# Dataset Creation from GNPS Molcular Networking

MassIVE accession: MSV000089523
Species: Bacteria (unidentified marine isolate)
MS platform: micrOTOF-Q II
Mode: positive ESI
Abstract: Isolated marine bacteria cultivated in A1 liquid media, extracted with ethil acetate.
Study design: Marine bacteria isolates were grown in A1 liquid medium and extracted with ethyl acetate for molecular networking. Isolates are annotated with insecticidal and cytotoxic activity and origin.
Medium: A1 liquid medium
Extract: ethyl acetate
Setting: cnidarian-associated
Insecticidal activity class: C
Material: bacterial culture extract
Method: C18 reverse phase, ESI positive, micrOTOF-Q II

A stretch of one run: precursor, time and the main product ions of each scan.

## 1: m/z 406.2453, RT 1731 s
        MZ     I(rel)
   404.340        100
   313.161         97
   388.113         85
   390.295         75
    95.079         69
   132.079         65
   387.272         63
   372.244         63
   105.065         62
   106.065         47

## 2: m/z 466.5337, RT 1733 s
        MZ     I(rel)
   466.533        100
   464.420          4
   105.068          2
   255.229          1
   270.312          1
   464.114          1
   364.077          1
   347.119          1
   423.237          1

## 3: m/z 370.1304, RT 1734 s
        MZ     I(rel)
   370.130        100
   368.426         30
   325.271          4
   105.070          4
   368.307          3
   132.087          2
   355.224          2
   343.183          2
   168.002          2
   335.294          1

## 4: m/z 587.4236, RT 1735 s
        MZ     I(rel)
   133.085        100
   285.276         71
   571.416         61
   311.191         60
   291.228         52
   329.296         49
   397.240         47
   371.233         42
   309.187         33
   355.216         31

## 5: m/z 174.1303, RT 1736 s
        MZ     I(rel)
   103.052        100
   117.062         81
   144.079         62
   115.054         60
   106.064         39
   119.059         39
   132.074         37
   133.084         37
   155.058         37
   159.096         36

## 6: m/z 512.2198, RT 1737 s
        MZ     I(rel)
   174.130        100
   132.080         95
   118.064         50
   331.214         21
   145.089         18
   345.230         15
   175.132         14
   144.079         13
   159.107         13
   106.065         11

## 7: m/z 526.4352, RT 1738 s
        MZ     I(rel)
   303.147        100
   470.134         77
   301.133         28
   471.138         24
   287.118         18
   304.152         16
   327.199         14
   509.402         13
   512.175         10
   472.132         10

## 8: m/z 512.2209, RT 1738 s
        MZ     I(rel)
   331.217        100
   174.131         92
   345.233         86
   132.081         66
   315.186         54
   118.064         30
   332.219         23
   346.236         20
   316.191         19
   144.082         11

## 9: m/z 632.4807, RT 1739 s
        MZ     I(rel)
   481.352        100
   355.212         93
   615.447         77
   335.262         55
   291.233         50
   616.453         31
   337.201         30
   482.354         23
   539.398         20
   269.178         19

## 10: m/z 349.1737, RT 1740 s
        MZ     I(rel)
   349.173        100
   299.152         14
   301.171         13
   347.241         13
   115.053         13
   291.097         12
   315.188         11
   285.136         11
   334.147         11
   143.072          6

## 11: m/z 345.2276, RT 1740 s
        MZ     I(rel)
   315.186        100
   329.198         43
   316.188         25
   314.178         18
   330.208         15
   300.160         12
   313.165          9
   299.151          8
   272.143          8
   288.173          5

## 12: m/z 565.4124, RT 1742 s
        MZ     I(rel)
   399.245        100
   385.228         74
   133.086         51
   370.201         49
   369.200         39
   384.217         33
   285.276         31
   536.178         29
   329.304         27
   400.248         24
